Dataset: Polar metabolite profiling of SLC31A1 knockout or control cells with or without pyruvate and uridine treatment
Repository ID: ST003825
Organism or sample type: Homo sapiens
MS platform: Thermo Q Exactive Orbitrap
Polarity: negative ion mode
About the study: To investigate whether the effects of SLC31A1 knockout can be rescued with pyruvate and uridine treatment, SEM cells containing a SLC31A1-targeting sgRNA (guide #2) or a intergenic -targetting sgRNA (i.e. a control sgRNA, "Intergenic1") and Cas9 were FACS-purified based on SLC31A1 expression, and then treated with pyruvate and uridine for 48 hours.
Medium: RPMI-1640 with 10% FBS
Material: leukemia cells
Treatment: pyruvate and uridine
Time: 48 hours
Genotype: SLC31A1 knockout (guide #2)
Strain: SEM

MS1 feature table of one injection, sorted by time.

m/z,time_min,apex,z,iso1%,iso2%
152.035,2.79,9.0e4,-,-,-
131.035,2.79,8.5e4,-,-,-
151.040,2.79,7.1e4,-,-,-
116.035,2.81,3.7e5,-,-,-
468.953,2.81,3.0e5,-,-,-
179.046,2.84,2.1e5,-,-,-
108.004,2.84,1.1e5,-,-,-
822.584,2.84,1.1e5,-,-,-
491.884,2.84,1.1e5,-,-,-
745.561,2.84,9.2e4,-,-,-
142.999,2.84,7.2e4,-,-,-
253.047,2.86,2.2e5,-,-,-
366.971,2.86,7.3e5,-,-,-
209.057,2.86,4.6e5,-,-,-
178.985,2.86,4.2e5,-,-,-
166.985,2.86,2.1e5,-,-,-
151.001,2.86,1.6e5,-,-,-
257.050,2.86,1.0e5,-,-,-
140.035,2.86,1.0e5,-,-,-
480.891,2.86,1.0e5,-,-,-
148.988,2.89,4.1e5,-,-,-
321.966,2.89,1.9e5,-,-,-
198.041,2.89,1.3e5,-,-,-
89.027,2.89,1.1e5,-,-,-
129.031,2.89,1.1e5,-,-,-
320.973,2.91,3.2e5,-,-,-
179.989,2.91,3.1e5,-,-,-
179.055,2.91,2.3e5,-,-,-
135.002,2.91,1.9e5,-,-,-
287.997,2.91,1.3e5,-,-,-
163.985,2.91,8.1e4,-,-,-
274.057,2.91,8.0e4,-,-,-
311.088,2.91,7.2e4,-,-,-
256.046,2.94,9.7e5,-,-,-
378.989,2.94,6.1e5,-,-,-
490.881,2.94,6.1e5,-,-,-
151.005,2.94,4.8e5,-,-,-
257.030,2.94,4.8e5,-,-,-
178.985,2.94,4.6e5,-,-,-
166.999,2.94,4.2e5,-,-,-
383.966,2.94,3.0e5,-,-,-
174.997,2.94,2.0e5,-,-,-
139.023,2.94,1.7e5,-,-,-
492.877,2.94,1.5e5,-,-,-
368.974,2.94,1.5e5,-,-,-
106.996,2.94,1.4e5,-,-,-
204.976,2.94,1.1e5,-,-,-
213.041,2.94,1.0e5,-,-,-
213.982,2.94,1.0e5,-,-,-
116.014,2.94,9.8e4,-,-,-
287.041,2.94,9.6e4,-,-,-
383.976,2.94,9.4e4,-,-,-
117.056,2.94,9.2e4,-,-,-
223.980,2.94,8.9e4,-,-,-
279.044,2.94,8.8e4,-,-,-
293.078,2.94,8.5e4,-,-,-
413.959,2.94,7.8e4,-,-,-
124.991,2.96,1.1e6,-,-,-
177.997,2.96,1.0e5,-,-,-
291.982,2.96,1.0e5,-,-,-
186.114,2.96,1.0e5,-,-,-
126.988,2.96,9.6e4,-,-,-
209.009,2.96,9.1e4,-,-,-
185.082,2.96,7.3e4,-,-,-
414.919,2.98,1.5e5,-,-,-
124.993,2.99,1.4e6,-,-,-
382.973,2.99,4.4e5,-,-,-
179.003,2.99,1.6e5,-,-,-
191.020,2.99,1.5e5,-,-,-
88.988,2.99,1.5e5,-,-,-
151.040,2.99,1.2e5,-,-,-
171.066,2.99,8.6e4,-,-,-
167.994,3.01,1.3e6,-,-,-
151.993,3.01,2.4e5,-,-,-
462.901,3.01,1.7e5,1,39,-
223.025,3.01,1.0e5,-,-,-
130.051,3.01,1.0e5,-,-,-
297.048,3.01,7.8e4,-,-,-
222.014,3.01,7.3e4,-,-,-
290.979,3.04,5.3e5,-,-,-
178.984,3.04,4.3e5,-,-,-
151.999,3.04,4.0e5,-,-,-
186.004,3.04,2.4e5,-,-,-
106.996,3.04,2.1e5,-,-,-
426.705,3.04,2.1e5,-,-,-
178.929,3.04,1.7e5,-,-,-
129.031,3.04,1.3e5,-,-,-
230.986,3.04,8.9e4,-,-,-
413.030,3.06,8.1e4,-,-,-
89.024,3.06,1.1e6,-,-,-
136.994,3.06,1.0e6,-,-,-
151.963,3.06,9.7e5,-,-,-
122.995,3.06,6.5e5,-,-,-
461.908,3.06,4.6e5,-,-,-
260.923,3.06,3.7e5,-,-,-
133.994,3.06,3.6e5,-,-,-
180.996,3.06,3.1e5,-,-,-
148.946,3.06,1.7e5,-,-,-
89.027,3.06,1.7e5,-,-,-
169.008,3.06,1.5e5,-,-,-
153.988,3.06,1.4e5,-,-,-
184.894,3.06,1.2e5,-,-,-
337.979,3.06,9.5e4,-,-,-
96.009,3.06,9.2e4,-,-,-
152.939,3.06,9.0e4,-,-,-
157.087,3.06,8.7e4,-,-,-
153.959,3.06,7.6e4,-,-,-
367.971,3.08,6.9e5,-,-,-
396.998,3.08,6.5e5,-,-,-
427.916,3.08,2.2e5,-,-,-
383.973,3.08,1.2e5,-,-,-
428.874,3.08,1.0e5,-,-,-
135.030,3.09,1.2e6,1,7,-
150.986,3.09,7.8e5,-,-,-
169.014,3.09,3.6e5,-,-,-
155.962,3.09,3.1e5,-,-,-
276.980,3.09,2.3e5,-,-,-
127.968,3.09,2.2e5,-,-,-
140.971,3.09,1.7e5,-,-,-
96.999,3.09,1.4e5,-,-,-
105.022,3.09,1.3e5,-,-,-
341.099,3.09,9.9e4,-,-,-
230.994,3.09,9.7e4,-,-,-
370.035,3.09,9.2e4,-,-,-
223.072,3.09,9.0e4,-,-,-
854.888,3.11,1.4e6,1,34,-
117.019,3.11,1.1e6,-,-,-
161.009,3.11,5.6e5,-,-,-
179.000,3.11,4.5e5,-,-,-
168.966,3.11,4.5e5,-,-,-
178.985,3.11,3.9e5,-,-,-
178.999,3.11,3.8e5,-,-,-
85.029,3.11,3.4e5,-,-,-
448.920,3.11,3.1e5,-,-,-
427.172,3.11,2.9e5,-,-,-
179.056,3.11,2.8e5,-,-,-
886.859,3.11,2.7e5,-,-,-
118.030,3.11,2.4e5,-,-,-
141.955,3.11,2.1e5,-,-,-
552.935,3.11,1.9e5,-,-,-
108.995,3.11,1.4e5,-,-,-
107.061,3.11,1.3e5,-,-,-
325.019,3.11,7.2e4,-,-,-
152.971,3.14,1.3e6,-,-,-
185.960,3.14,9.1e5,-,-,-
212.965,3.14,3.7e5,-,-,-
876.870,3.14,3.5e5,-,-,-
426.898,3.14,3.0e5,-,-,-
144.959,3.14,1.8e5,-,-,-
127.976,3.14,1.7e5,-,-,-
426.985,3.16,4.3e5,-,-,-
136.994,3.16,1.1e6,-,-,-
426.967,3.16,9.5e5,-,-,-
340.954,3.16,9.4e5,-,-,-
154.015,3.16,5.2e5,-,-,-
149.994,3.16,3.8e5,-,-,-
106.996,3.16,3.5e5,-,-,-
392.986,3.16,3.1e5,-,-,-
183.078,3.16,2.2e5,-,-,-
134.007,3.16,2.0e5,-,-,-
231.955,3.16,1.7e5,-,-,-
192.030,3.16,1.7e5,-,-,-
308.960,3.16,1.7e5,-,-,-
126.990,3.16,1.4e5,-,-,-
185.028,3.16,1.4e5,-,-,-
229.035,3.16,1.1e5,-,-,-
431.933,3.18,1.6e5,-,-,-
262.962,3.18,9.9e4,-,-,-
139.989,3.19,9.6e5,-,-,-
426.913,3.19,7.5e5,-,-,-
184.970,3.19,3.9e5,-,-,-
94.996,3.19,3.7e5,-,-,-
184.953,3.19,3.5e5,-,-,-
263.955,3.19,1.6e5,-,-,-
299.041,3.19,8.0e4,-,-,-
294.960,3.20,1.1e6,-,-,-
426.877,3.20,6.5e5,-,-,-
170.958,3.21,1.2e6,-,-,-
171.030,3.21,2.6e5,-,-,-
426.706,3.21,2.6e5,-,-,-
194.011,3.23,1.3e6,-,-,-
220.019,3.23,1.2e6,-,-,-
430.930,3.23,9.1e5,-,-,-
153.007,3.23,6.1e5,-,-,-
136.004,3.23,5.5e5,-,-,-
216.933,3.23,3.8e5,-,-,-
335.947,3.23,2.3e5,-,-,-
293.953,3.23,2.1e5,-,-,-
83.991,3.23,1.9e5,-,-,-
178.929,3.23,1.6e5,-,-,-
520.963,3.25,6.4e5,-,-,-
268.046,3.26,3.5e5,-,-,-
148.023,3.26,2.9e5,-,-,-
269.031,3.26,2.3e5,-,-,-
152.939,3.26,2.2e5,-,-,-
82.996,3.26,2.2e5,-,-,-
257.865,3.26,1.9e5,-,-,-
120.009,3.28,5.4e5,-,-,-
293.967,3.31,1.2e6,-,-,-
94.996,3.31,1.1e6,-,-,-
